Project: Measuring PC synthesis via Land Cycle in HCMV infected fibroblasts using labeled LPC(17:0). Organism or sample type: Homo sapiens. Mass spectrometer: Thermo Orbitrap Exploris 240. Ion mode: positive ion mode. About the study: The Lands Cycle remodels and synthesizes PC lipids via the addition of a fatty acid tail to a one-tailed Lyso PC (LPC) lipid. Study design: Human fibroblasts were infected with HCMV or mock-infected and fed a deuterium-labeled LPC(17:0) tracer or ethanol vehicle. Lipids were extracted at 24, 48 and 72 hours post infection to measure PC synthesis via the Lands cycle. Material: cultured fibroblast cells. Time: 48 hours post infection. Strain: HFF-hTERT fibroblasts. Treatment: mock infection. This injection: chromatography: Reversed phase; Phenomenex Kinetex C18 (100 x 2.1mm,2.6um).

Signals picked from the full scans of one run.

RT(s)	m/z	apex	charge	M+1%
443	731.577	3.6e5	-	-
444	1518.149	6.9e5	-	-
444	934.638	6.5e5	-	-
444	862.555	4.7e5	-	-
444	847.601	4.7e5	-	-
444	740.560	3.6e5	-	-
444	1531.148	3.9e5	-	-
444	846.602	3.8e5	-	-
445	585.483	6.2e5	-	-
445	478.389	5.1e5	-	-
446	1524.099	4.4e5	-	-
446	824.541	3.6e5	-	-
446	264.269	6.7e5	-	-
446	413.378	6.4e5	-	-
446	1077.035	3.3e5	-	-
447	1509.103	4.4e5	-	-
447	1484.097	6.4e5	1	133
447	1497.103	4.8e5	-	-
447	764.519	4.4e5	-	-
448	816.574	7.4e5	-	-
448	780.592	5.4e5	-	-
449	796.524	7.1e5	-	-
449	1154.753	4.4e5	-	-
449	1459.053	4.3e5	-	-
449	1544.161	6.7e5	-	-
451	774.092	5.9e5	-	-
452	1287.828	6.9e5	1	86
453	1535.109	4.2e5	-	-
453	1515.142	4.1e5	1	149
453	690.537	6.3e5	-	-
453	1538.115	3.6e5	-	-
453	855.588	3.5e5	-	-
454	845.674	6.0e5	-	-
455	1142.753	5.3e5	-	-
455	546.524	4.1e5	-	-
455	796.077	7.1e5	-	-
456	338.342	5.9e5	-	-
456	1573.199	7.4e5	-	-
456	1534.174	6.3e5	-	-
456	780.589	6.1e5	-	-
456	522.524	4.5e5	-	-
458	754.574	5.2e5	-	-
458	698.255	3.6e5	-	-
458	824.556	7.1e5	-	-
458	1536.104	5.5e5	-	-
458	563.428	2.8e5	-	-
459	736.526	4.8e5	-	-
459	809.085	3.8e5	-	-
459	812.543	3.5e5	-	-
459	861.620	3.1e5	-	-
460	771.637	6.0e5	-	-
460	285.298	4.2e5	-	-
461	821.588	5.4e5	-	-
461	676.528	4.9e5	-	-
461	574.517	7.3e5	-	-
461	1514.115	5.4e5	1	102
461	705.588	3.9e5	-	-
461	1489.102	3.7e5	-	-
461	1497.166	3.3e5	-	-
461	790.074	2.7e5	-	-
462	1518.148	6.1e5	1	114
462	1492.124	5.3e5	1	90
462	1469.134	5.1e5	-	-
462	1486.083	6.1e5	1	79
462	1144.769	6.1e5	1	80
462	1541.132	4.1e5	-	-
462	395.226	2.7e5	-	-
463	833.675	6.5e5	1	70
463	654.654	6.0e5	-	-
463	1507.156	5.4e5	-	-
463	806.607	4.3e5	-	-
463	704.523	3.0e5	-	-
464	770.509	3.9e5	-	-
464	1458.088	5.4e5	1	92
465	1548.193	7.1e5	-	-
465	1533.161	6.3e5	-	-
465	1481.168	5.6e5	1	85
465	860.616	5.0e5	-	-
465	1565.224	4.9e5	-	-
465	1559.260	4.9e5	-	-
465	1505.168	4.7e5	-	-
465	848.616	4.7e5	1	59
465	1540.215	4.1e5	-	-
465	1435.094	3.9e5	-	-
465	1498.113	3.9e5	-	-
465	842.591	2.4e5	-	-
466	841.648	4.6e5	-	-
466	454.397	5.3e5	-	-
466	561.524	4.7e5	-	-
466	1151.815	4.6e5	-	-
466	419.316	4.3e5	-	-
466	802.115	4.2e5	-	-
466	865.573	3.6e5	-	-
466	797.084	3.4e5	-	-
467	799.099	5.5e5	-	-
467	1503.145	4.6e5	-	-
467	817.588	4.5e5	-	-
467	717.590	2.0e5	-	-
467	1510.111	3.0e5	-	-
468	705.558	5.0e5	-	-
468	746.508	4.7e5	-	-
468	725.584	2.8e5	-	-
469	864.570	6.8e5	-	-
469	742.537	3.9e5	1	56
469	800.101	3.6e5	-	-
469	723.599	2.6e5	-	-
469	562.410	2.3e5	-	-
469	773.653	6.1e5	-	-
470	536.165	2.3e5	-	-
470	400.182	1.5e5	-	-
471	862.632	4.8e5	-	-
471	772.523	3.6e5	-	-
471	681.667	3.4e5	-	-
471	641.656	1.9e5	-	-
472	1132.769	3.8e5	1	83
472	807.632	3.6e5	-	-
472	835.667	3.6e5	-	-
472	536.540	2.6e5	-	-
472	502.410	1.9e5	-	-
472	564.432	1.4e5	-	-
472	1110.788	6.3e5	-	-
472	749.616	4.6e5	-	-
472	763.545	4.3e5	-	-
472	664.610	4.0e5	-	-
472	580.547	1.9e5	-	-
472	890.587	1.8e5	-	-
473	690.543	6.5e5	1	35
473	569.477	6.1e5	1	43
473	658.589	5.0e5	-	-
473	863.635	4.2e5	-	-
473	531.445	3.3e5	-	-
473	1160.796	3.3e5	1	47
473	419.262	1.1e5	-	-
473	607.433	7.1e5	1	32
473	796.522	2.8e5	-	-
473	814.560	2.0e5	-	-
474	1159.928	4.7e5	1	83
474	844.607	2.4e5	-	-
474	1523.123	2.4e5	-	-
474	510.524	2.3e5	-	-
475	1361.863	7.2e5	1	63
475	1339.883	4.9e5	1	87
475	1538.117	3.7e5	1	95
475	668.583	3.6e5	-	-
475	1498.120	2.8e5	1	133
475	1153.830	2.6e5	-	-
475	822.656	2.5e5	-	-
475	601.523	2.2e5	-	-
475	843.596	1.3e5	-	-
475	667.671	6.3e5	1	44
475	836.671	2.3e5	-	-
476	1492.131	6.8e5	1	74
476	605.550	6.4e5	1	44
476	946.719	6.0e5	1	59
476	588.532	5.2e5	1	53
476	847.690	4.1e5	1	63
476	743.576	4.0e5	-	-
476	692.558	3.4e5	-	-
476	623.583	3.3e5	-	-
476	587.550	3.0e5	1	59
476	747.631	2.6e5	-	-
476	852.505	2.3e5	-	-
476	758.651	2.0e5	-	-
476	1522.115	1.8e5	-	-
476	790.533	6.6e5	1	54
476	1144.769	6.5e5	1	55
476	1514.114	3.6e5	1	101
476	818.566	3.6e5	-	-
476	858.521	1.5e5	-	-
476	704.521	1.4e5	-	-
476	498.400	1.2e5	-	-
477	850.632	6.6e5	1	51
477	968.701	3.9e5	1	46
477	818.603	3.6e5	1	60
477	784.523	3.0e5	1	60
477	596.525	2.9e5	-	-
477	1486.119	1.9e5	-	-
477	371.101	1.6e5	-	-
477	856.667	1.2e5	-	-
477	717.589	1.2e5	-	-
478	808.664	3.3e5	-	-
478	763.729	2.5e5	1	62
478	680.619	2.4e5	-	-
478	528.410	1.6e5	-	-
478	1518.135	1.6e5	-	-
478	483.271	1.5e5	-	-
478	719.541	1.0e5	-	-
478	1148.803	6.2e5	1	64
478	558.509	5.0e5	-	-
478	1171.789	4.6e5	-	-
478	642.602	4.5e5	1	45
478	563.465	3.9e5	1	56
478	819.570	2.5e5	-	-
478	572.489	1.7e5	-	-
478	809.621	1.2e5	-	-
478	626.519	9.4e4	-	-
479	523.472	4.7e5	1	40
479	1170.784	3.8e5	-	-
479	823.635	1.3e5	-	-
479	817.680	1.2e5	-	-
480	827.577	1.6e5	-	-
480	800.558	6.0e5	-	-
480	784.667	2.4e5	-	-
480	597.528	2.3e5	-	-
480	616.542	1.8e5	-	-
480	545.502	1.6e5	-	-
480	521.366	1.6e5	-	-
480	800.107	1.2e5	-	-
480	834.239	1.2e5	-	-
480	946.574	1.1e5	-	-
480	464.264	9.8e4	-	-
481	895.577	3.7e5	-	-
481	814.678	3.6e5	-	-
481	760.525	3.6e5	1	51
481	860.615	2.6e5	-	-
481	812.545	2.5e5	-	-
481	601.481	2.2e5	-	-
481	610.624	2.1e5	-	-
481	855.664	2.1e5	-	-
481	764.577	2.0e5	-	-
481	849.619	1.3e5	-	-
481	575.540	1.1e5	-	-
481	464.373	1.1e5	-	-
482	811.100	3.2e5	-	-
482	868.557	2.7e5	1	51
482	844.667	2.1e5	-	-
482	831.695	1.7e5	1	60
482	828.576	1.5e5	-	-
482	842.592	1.3e5	-	-
482	822.124	1.3e5	-	-
482	586.452	9.9e4	-	-
482	274.274	9.3e4	-	-
483	808.620	2.0e5	-	-
483	574.556	1.3e5	-	-
483	569.367	1.0e5	-	-
483	420.319	8.9e4	-	-
483	813.547	1.7e5	-	-
483	816.548	1.6e5	1	68
483	460.306	1.5e5	-	-
484	806.567	6.2e5	1	45
484	796.661	5.9e5	1	51
484	616.533	5.6e5	-	-
484	809.650	5.3e5	-	-
484	736.612	3.9e5	1	24
484	843.663	3.5e5	-	-
484	634.541	3.4e5	1	32
484	515.413	2.5e5	-	-
484	718.634	2.3e5	1	60
484	700.636	2.0e5	-	-
484	828.548	1.8e5	-	-
484	617.513	1.5e5	-	-
484	548.358	1.3e5	-	-
484	532.439	2.2e5	-	-
484	872.568	2.0e5	-	-
484	502.410	1.9e5	-	-
484	639.496	1.7e5	1	55
484	896.579	1.6e5	-	-
484	883.619	1.6e5	-	-
484	940.555	1.0e5	-	-
485	589.480	6.6e5	1	45
485	1124.801	4.3e5	1	67
485	1146.784	4.2e5	1	72
485	795.572	3.9e5	-	-
485	669.687	2.6e5	1	37
485	638.583	2.3e5	-	-
485	712.626	1.3e5	-	-
485	453.225	8.8e4	-	-
485	856.668	8.0e4	-	-
486	798.539	5.6e5	1	40
486	654.603	1.5e5	-	-
486	705.562	1.3e5	-	-
486	549.488	4.4e5	1	47
486	766.655	3.9e5	-	-
486	590.549	2.1e5	-	-
486	832.582	1.4e5	-	-
486	866.526	1.1e5	-	-
486	744.170	1.0e5	-	-
486	409.163	9.6e4	-	-
486	626.572	8.9e4	-	-
487	904.601	1.8e5	-	-
487	765.642	1.1e5	-	-
488	1172.800	3.7e5	1	72
488	704.558	3.3e5	-	-
488	974.750	2.2e5	1	56
488	726.541	1.5e5	-	-
488	484.385	1.1e5	-	-
488	600.520	3.8e5	-	-
488	1150.819	3.6e5	1	81
488	960.734	2.3e5	1	51
489	1153.830	2.3e5	1	79
489	783.655	2.1e5	-	-
489	1202.792	2.0e5	1	51
489	479.393	1.7e5	-	-
489	982.716	1.6e5	-	-
489	550.352	1.5e5	-	-
489	646.613	1.1e5	-	-
489	905.605	1.0e5	-	-
489	546.360	9.5e4	-	-
489	580.566	1.9e5	-	-
489	810.634	1.6e5	-	-
489	859.666	1.4e5	-	-
489	589.567	1.1e5	-	-
489	464.264	1.1e5	-	-
489	921.591	8.2e4	-	-
489	371.316	8.2e4	-	-
489	369.352	7.0e4	-	-
490	772.665	1.7e5	-	-
490	521.367	7.3e4	-	-
491	782.651	7.2e5	-	-
491	1184.796	3.9e5	1	67
491	562.556	3.0e5	-	-
491	706.574	2.1e5	-	-
491	251.164	9.4e4	-	-
491	366.373	8.2e4	-	-
491	462.146	7.5e4	-	-
491	1162.818	5.0e5	1	71
491	802.574	3.8e5	-	-
491	668.667	2.4e5	1	60
491	622.540	1.5e5	-	-
491	603.544	1.4e5	-	-
491	640.636	1.0e5	-	-
491	786.538	9.7e4	-	-
491	615.572	9.4e4	-	-
491	341.269	8.3e4	-	-
492	607.391	3.7e5	-	-
492	701.410	3.3e5	1	55
492	1347.883	2.5e5	1	69
492	608.394	2.4e5	-	-
492	778.591	1.3e5	-	-
492	824.553	1.3e5	-	-
492	464.373	1.1e5	-	-
492	1061.624	1.1e5	-	-
492	299.062	9.3e4	-	-
493	660.593	6.0e5	1	47
493	864.647	4.5e5	1	74
493	572.525	4.0e5	1	33
493	694.497	2.6e5	1	33
493	1413.004	2.1e5	1	69
493	1427.021	2.0e5	1	126
493	847.666	1.9e5	1	59
493	736.508	1.8e5	1	52
493	763.562	1.7e5	-	-
493	753.425	1.6e5	-	-
493	761.713	1.4e5	-	-
493	1070.758	1.0e5	-	-
493	660.614	8.9e4	-	-
493	798.681	7.1e5	-	-
493	593.598	3.4e5	1	39
493	774.540	3.4e5	1	61
493	656.619	3.0e5	1	53
493	616.500	2.6e5	-	-
493	560.479	1.1e5	-	-
493	694.719	1.1e5	-	-
493	630.479	7.7e4	-	-
494	577.480	3.6e5	1	40
494	885.786	2.6e5	1	52
494	899.802	1.1e5	-	-
494	652.588	7.4e4	-	-
494	589.554	7.2e4	-	-
494	531.461	6.8e4	-	-
494	537.487	2.9e5	1	48
494	858.683	1.1e5	-	-
494	624.641	1.0e5	-	-
494	517.446	8.8e4	-	-
495	652.671	4.9e5	1	57
495	822.636	4.2e5	-	-
495	762.628	2.9e5	-	-
495	623.583	1.8e5	-	-
495	420.319	1.5e5	-	-
495	797.652	1.5e5	-	-
495	638.572	1.3e5	-	-
495	771.636	1.1e5	-	-
495	681.622	1.1e5	-	-
495	643.529	9.4e4	-	-
495	771.574	6.9e4	-	-
495	664.623	6.7e4	-	-
496	615.496	6.1e5	-	-
496	624.236	4.8e5	1	53
496	803.576	2.1e5	-	-
496	842.563	1.7e5	-	-
496	548.358	1.3e5	-	-
496	612.548	1.1e5	-	-
496	863.634	1.0e5	-	-
496	820.583	4.6e5	1	64
496	575.503	3.3e5	1	56
496	537.535	1.1e5	-	-
497	911.803	5.1e5	1	67
497	857.679	1.9e5	-	-
497	610.410	1.0e5	-	-
497	630.619	9.6e4	-	-
497	575.551	9.0e4	-	-
498	792.672	3.8e5	1	49
498	1138.819	3.7e5	1	79
498	1160.800	3.3e5	1	66
498	786.636	3.3e5	-	-
498	845.680	2.7e5	-	-
498	891.653	2.3e5	1	52
498	546.360	1.1e5	-	-
498	818.608	8.6e4	-	-
498	844.606	7.1e4	-	-
